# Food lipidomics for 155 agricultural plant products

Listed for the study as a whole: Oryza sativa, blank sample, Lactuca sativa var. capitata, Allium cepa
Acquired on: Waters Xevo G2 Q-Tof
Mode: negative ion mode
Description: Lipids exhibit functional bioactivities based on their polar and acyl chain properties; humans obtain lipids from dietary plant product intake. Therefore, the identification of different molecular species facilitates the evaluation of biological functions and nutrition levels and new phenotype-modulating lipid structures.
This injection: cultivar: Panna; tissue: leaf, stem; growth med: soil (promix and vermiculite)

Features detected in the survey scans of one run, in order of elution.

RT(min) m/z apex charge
8.05 195.8120 6.7e2 -
8.05 694.4456 2.0e2 -
8.05 755.4386 2.0e2 -
8.05 672.4641 3.2e2 -
8.05 692.4414 3.6e2 -
8.05 159.9747 2.6e2 -
8.06 109.0412 6.7e2 -
8.06 696.4704 1.9e2 -
8.06 938.5496 3.8e2 -
8.06 672.4796 3.2e2 -
8.07 199.8064 3.2e2 -
8.07 231.9322 1.9e2 -
8.07 221.8386 6.0e2 -
8.07 748.6106 2.9e2 -
8.07 756.4485 2.4e2 -
8.08 697.4769 3.8e2 -
8.08 123.0562 2.2e2 -
8.08 121.0393 2.2e2 -
8.08 107.0218 1.9e2 -
8.09 136.0516 2.7e2 -
8.10 221.8430 2.9e2 -
8.10 696.4745 2.8e2 -
8.10 673.4826 2.5e2 -
8.10 197.8088 7.4e2 -
8.10 255.8258 3.0e2 -
8.10 938.5287 2.1e2 -
8.11 142.8854 5.2e2 -
8.11 756.4375 2.4e2 -
8.11 695.4696 4.2e2 -
8.12 159.9790 2.2e2 -
8.12 670.4527 6.7e2 -
8.12 754.4298 2.6e2 -
8.13 144.8830 5.2e2 -
8.13 670.4642 3.6e2 -
8.13 199.8025 3.4e2 -
8.13 182.8366 2.0e2 -
8.13 134.0347 2.6e2 -
8.13 123.0551 2.5e2 -
8.13 732.4459 2.5e2 -
8.15 937.5461 5.2e2 1
8.16 299.2004 6.0e2 -
8.16 101.9338 3.6e2 -
8.16 951.5115 2.6e2 -
8.16 162.8944 2.1e2 -
8.17 180.8423 6.6e2 -
8.17 734.4779 3.5e2 -
8.17 148.0516 2.8e2 -
8.18 693.4615 6.8e2 -
8.18 819.5254 4.5e2 -
8.18 939.5393 3.8e2 -
8.18 142.8823 3.0e2 -
8.18 226.8937 2.3e2 -
8.19 123.0562 5.1e2 -
8.19 322.7163 4.4e2 -
8.20 219.8459 3.8e2 -
8.20 939.5466 2.0e2 -
8.20 1346.9499 3.4e2 -
8.20 300.2048 2.4e2 -
8.21 695.4659 6.5e2 -
8.21 672.4805 4.4e2 -
8.21 694.4575 2.9e2 -
8.21 755.4361 2.6e2 -
8.22 134.0349 2.8e2 -
8.22 137.0076 2.1e2 -
8.23 692.4460 3.3e2 -
8.23 693.4601 4.5e2 -
8.23 199.8048 4.1e2 -
8.23 124.0491 2.4e2 -
8.23 1345.9434 2.8e2 -
8.24 322.7098 3.2e2 -
8.24 696.4797 1.9e2 -
8.24 146.9661 4.0e2 -
8.24 106.0389 3.5e2 -
8.25 142.8842 4.1e2 -
8.25 144.8812 3.5e2 -
8.25 756.4481 3.9e2 -
8.25 732.4556 2.8e2 -
8.25 694.4493 3.4e2 -
8.26 101.9347 2.0e2 -
8.26 939.5385 2.0e2 -
8.27 101.9322 3.0e2 -
8.28 199.8026 6.2e2 -
8.28 691.4354 6.0e2 -
8.28 221.8424 2.1e2 -
8.28 219.8461 5.4e2 -
8.29 670.4512 5.4e2 -
8.29 951.5103 2.5e2 -
8.29 157.0496 2.0e2 -
8.29 148.0495 1.9e2 -
8.29 195.8120 5.7e2 -
8.29 127.0518 2.6e2 -
8.29 137.0267 2.1e2 -
8.29 691.4454 6.7e2 1
8.29 106.0375 3.5e2 -
8.29 134.8967 2.8e2 -
8.29 697.4887 2.4e2 -
8.30 146.9636 3.4e2 -
8.30 122.0338 2.0e2 -
8.30 698.4897 2.0e2 -
8.30 322.7118 1.9e2 -
8.30 320.7161 4.6e2 -
8.30 142.8815 4.0e2 -
8.30 146.9680 3.2e2 -
8.30 699.4999 2.0e2 -
8.31 121.0425 3.0e2 -
8.32 430.6334 2.1e2 -
8.32 127.0537 2.0e2 -
8.32 199.8055 3.2e2 -
8.32 694.4505 3.0e2 -
8.32 732.4570 2.9e2 -
8.32 221.8457 2.9e2 -
8.32 150.0661 2.4e2 -
8.34 672.4756 6.4e2 -
8.34 697.4830 3.0e2 -
8.34 754.4261 3.1e2 -
8.34 563.5705 2.0e2 -
8.34 322.7171 3.7e2 -
8.35 695.4523 3.4e2 -
8.35 123.0590 2.7e2 -
8.35 119.9467 2.2e2 -
8.35 257.8269 1.9e2 -
8.35 101.9338 4.4e2 -
8.35 146.9622 2.3e2 -
8.36 692.4480 2.9e2 -
8.37 756.4535 3.6e2 -
8.37 695.4665 4.8e2 -
8.37 219.8498 3.4e2 -
8.37 670.4537 5.5e2 -
8.37 754.4378 3.2e2 -
8.38 938.5361 3.7e2 -
8.38 697.4850 2.2e2 -
8.38 107.0255 2.0e2 -
8.39 257.8168 2.6e2 -
8.39 320.7174 5.1e2 -
8.40 756.4420 2.9e2 -
8.40 144.8815 5.2e2 -
8.40 197.8045 4.4e2 -
8.40 732.4430 4.0e2 -
8.40 187.9450 3.8e2 -
8.41 299.2018 6.7e2 -
8.41 199.8086 3.0e2 -
8.41 204.9352 2.5e2 -
8.41 142.8815 3.1e2 -
8.41 159.9774 2.0e2 -
8.42 697.4879 2.4e2 -
8.42 221.8437 2.5e2 -
8.43 181.9364 2.0e2 -
8.43 116.9272 2.0e2 -
8.43 197.8089 6.1e2 -
8.44 691.4371 6.8e2 -
8.44 694.4594 4.1e2 -
8.44 754.4244 3.1e2 -
8.45 219.8465 4.0e2 -
8.45 201.9606 2.0e2 -
8.46 693.4520 7.5e2 -
8.46 672.4681 4.0e2 -
8.46 769.3731 3.6e2 -
8.46 734.4601 2.1e2 -
8.46 197.8055 6.2e2 -
8.46 937.5282 4.9e2 -
8.46 146.9653 3.5e2 -
8.46 162.8923 2.6e2 -
8.47 136.0493 2.5e2 -
8.47 127.0540 2.5e2 -
8.47 187.9458 2.3e2 -
8.47 938.5287 5.1e2 -
8.47 754.4430 2.6e2 -
8.47 219.8515 2.2e2 -
8.47 142.8847 3.0e2 -
8.47 1021.8124 2.3e2 -
8.47 320.7207 2.3e2 -
8.48 324.7110 2.3e2 -
8.48 221.8465 2.0e2 -
8.48 691.4307 6.0e2 -
8.48 695.4742 5.2e2 -
8.48 937.5470 4.2e2 -
8.48 485.2898 2.5e2 -
8.48 756.4548 2.0e2 -
8.49 123.0585 2.5e2 -
8.49 134.0366 2.3e2 -
8.49 951.5094 2.6e2 -
8.50 121.0429 2.6e2 -
8.50 159.9758 2.5e2 -
8.50 755.4395 2.2e2 -
8.50 672.4709 3.9e2 -
8.50 732.4428 2.3e2 -
8.51 299.2042 5.5e2 -
8.51 754.4304 4.8e2 -
8.52 694.4475 3.1e2 -
8.52 134.0348 2.0e2 -
8.52 670.4574 3.9e2 -
8.52 146.9664 2.6e2 -
8.53 693.4579 6.7e2 -
8.53 137.0334 2.5e2 -
8.53 939.5353 2.1e2 -
8.53 430.6386 2.1e2 -
8.53 142.8845 2.8e2 -
8.53 771.3958 2.2e2 -
8.54 199.8050 3.4e2 -
8.54 182.8423 1.9e2 -
